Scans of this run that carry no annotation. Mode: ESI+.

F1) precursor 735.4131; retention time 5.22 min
177.0883;0.837
207.0991;1.000
253.1418;0.209
283.1518;0.900
284.1548;0.172
285.1458;0.127
329.1960;0.224
359.2005;0.636
360.2085;0.145
573.4700;0.101
673.3683;0.194
674.3746;0.213
703.3895;0.579
704.3895;0.265

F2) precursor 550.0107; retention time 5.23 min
95.0054;0.299
115.9598;0.406
116.9649;0.237
293.2150;0.235
324.1610;0.250
434.1975;0.293
470.9848;0.250
526.9452;0.232
527.0003;1.000
527.4937;0.714
528.0153;0.247
538.5112;0.735
539.3923;0.347
539.4985;0.342

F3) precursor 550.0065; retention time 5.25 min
133.9641;0.161
149.0460;0.186
212.8917;0.154
213.0060;0.165
228.9156;0.167
321.2358;0.150
355.8249;0.150
388.9574;0.199
399.1129;0.156
482.4973;0.148
506.1337;0.152
526.9943;1.000
527.4954;0.366
538.4949;0.323

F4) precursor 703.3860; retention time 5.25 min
175.1350;0.461
177.0868;1.000
207.0954;0.428
214.9535;0.247
283.1505;0.806
284.1518;0.294
349.1745;0.253
359.2049;0.939
377.2069;0.403
452.8982;0.306
563.5365;0.300
565.5999;0.247
593.2029;0.256
703.3817;0.783

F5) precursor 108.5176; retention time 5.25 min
89.5075;0.313
90.9047;0.079
97.5122;0.098
98.3202;0.035
98.5128;1.000

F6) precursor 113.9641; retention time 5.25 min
86.0578;0.139
90.9482;0.148
103.0047;0.160
113.9638;1.000

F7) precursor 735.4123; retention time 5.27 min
177.0890;0.426
207.0982;0.632
208.0995;0.167
253.1395;0.185
283.1527;0.801
284.1535;0.156
329.1974;0.204
359.2047;1.000
360.2103;0.239
377.2145;0.273
673.3800;0.228
703.3819;0.858
704.3949;0.332
705.3860;0.212

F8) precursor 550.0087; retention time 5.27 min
129.0577;0.145
167.9429;0.162
326.8245;0.159
340.9215;0.195
391.8724;0.161
525.9937;0.316
526.4835;0.185
526.9935;1.000
527.4944;0.254
527.9904;0.199
528.9866;0.180
538.4911;0.466
539.5054;0.206
550.0145;0.200

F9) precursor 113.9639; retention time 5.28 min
82.9958;0.145
113.9651;1.000

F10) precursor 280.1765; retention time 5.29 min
85.0657;0.178
88.8999;0.256
89.0243;1.000
99.0476;0.153
137.0928;0.217
151.0213;0.406
178.8909;0.147
206.1978;0.222
214.0090;0.150
239.0833;0.203
262.0705;0.147
263.2024;0.439
272.8838;0.161
280.1731;0.178

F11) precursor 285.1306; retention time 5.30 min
113.9585;0.215
127.1475;0.226
164.9927;0.218
173.0024;0.450
185.0809;0.209
199.1355;0.193
213.1083;0.229
229.0686;0.240
251.1952;0.285
266.1338;0.288
269.1759;0.212
269.2098;0.352
283.2599;0.218
285.1277;1.000

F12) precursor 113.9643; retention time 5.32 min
113.0096;0.091
113.0702;0.310
113.9632;0.438
114.0918;1.000

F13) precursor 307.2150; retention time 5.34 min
102.9732;0.341
131.9271;0.406
173.1566;0.456
182.1095;0.465
221.1014;0.332
223.0347;0.346
232.2033;0.645
238.9443;0.346
263.9032;0.493
282.0172;0.346
289.2762;0.318
305.1797;0.355
305.2546;0.359
307.2125;1.000

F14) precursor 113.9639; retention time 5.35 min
96.9393;0.285
97.1173;0.111
100.9384;0.197
113.9633;1.000

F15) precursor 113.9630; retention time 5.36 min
86.0617;0.502
99.9510;0.325
104.0078;0.442
113.9615;1.000

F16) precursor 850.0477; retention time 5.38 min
123.0781;0.055
189.1088;0.067
284.9747;0.053
299.9307;0.130
319.9442;0.073
320.9944;0.054
435.1224;0.062
675.9892;0.136
707.6297;0.061
746.2134;0.059
808.0015;1.000
809.0170;0.116
837.1426;0.072
850.0526;0.175

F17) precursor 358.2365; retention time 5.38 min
97.1009;0.037
109.0233;0.045
172.1142;0.041
175.0835;0.047
191.0455;0.060
222.0440;0.060
231.0984;0.098
256.8011;0.038
280.0748;0.039
328.9365;0.038
341.2659;0.044
342.2455;0.054
356.2078;0.038
358.2340;1.000

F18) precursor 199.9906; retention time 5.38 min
101.0194;0.299
106.9930;0.276
111.1142;0.331
128.9489;0.377
147.1181;0.247
156.1291;0.257
158.0070;1.000
159.0062;0.218
176.0156;0.971
176.9618;0.325
176.9851;0.221
177.9732;0.257
181.1598;0.240
182.9714;0.295

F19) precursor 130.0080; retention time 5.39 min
86.0133;0.143
88.9837;0.164
109.0187;0.026
110.0159;0.032
111.0182;0.034
120.0174;0.058
130.0102;1.000

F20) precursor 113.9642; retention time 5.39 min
94.5022;0.202
102.5081;0.235
113.9631;1.000

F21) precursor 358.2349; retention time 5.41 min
118.9733;0.167
168.1389;0.182
186.9904;0.189
193.0782;0.163
203.1786;0.182
225.0943;0.196
257.8559;0.304
292.2184;0.182
294.0984;0.215
302.1763;0.389
339.2300;0.264
340.2648;0.165
341.1706;0.182
358.2354;1.000

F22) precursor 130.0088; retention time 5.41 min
86.0190;0.130
88.9863;0.302
97.0092;0.077
113.0633;0.172
116.9932;0.059
119.9715;0.077
130.0082;1.000

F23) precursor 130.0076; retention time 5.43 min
78.9982;0.120
86.0113;0.094
89.9378;0.150
98.9643;0.150
106.9955;0.219
130.0079;1.000

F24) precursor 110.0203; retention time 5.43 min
77.9981;0.095
87.0037;0.292
98.8737;0.040
98.9062;0.028
99.0141;0.321
99.9447;0.077
110.0197;1.000

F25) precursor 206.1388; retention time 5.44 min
126.0904;0.164
158.9586;0.105
172.0930;0.063
184.9737;0.277
201.9976;0.136
206.1403;1.000

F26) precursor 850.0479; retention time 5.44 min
140.0690;0.095
177.9816;0.102
184.0715;0.204
212.9095;0.122
228.0407;0.117
251.0258;0.165
319.9330;0.096
622.9625;0.129
675.9771;0.098
693.3963;0.110
807.9987;1.000
808.9938;0.379
847.6945;0.105
850.0507;0.476

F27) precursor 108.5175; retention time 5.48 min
87.0066;0.896
90.9047;0.736
90.9389;0.849
98.0107;1.000

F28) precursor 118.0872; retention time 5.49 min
90.9022;0.081
118.0870;1.000

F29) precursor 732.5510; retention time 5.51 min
117.0877;0.480
184.0708;0.210
250.8795;0.111
297.0535;0.156
385.2780;0.153
387.9838;0.120
471.0017;0.115
512.8003;0.127
527.6232;0.142
540.5253;0.109
588.6017;0.169
594.9185;0.130
706.0154;0.121
732.5459;1.000

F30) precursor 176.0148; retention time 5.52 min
93.9052;0.433
106.9927;0.605
108.9628;0.278
112.0681;0.067
133.9265;1.000
133.9450;0.450
135.0371;0.622
151.9355;0.711
158.0928;0.372
171.9419;0.178
176.0127;0.183

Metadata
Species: Homo sapiens
MS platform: maXis
This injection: material: saliva; extract: methanol-water (4:1); method: C18 reverse phase, ESI positive, maXis
Dataset: Children Saliva
Accession: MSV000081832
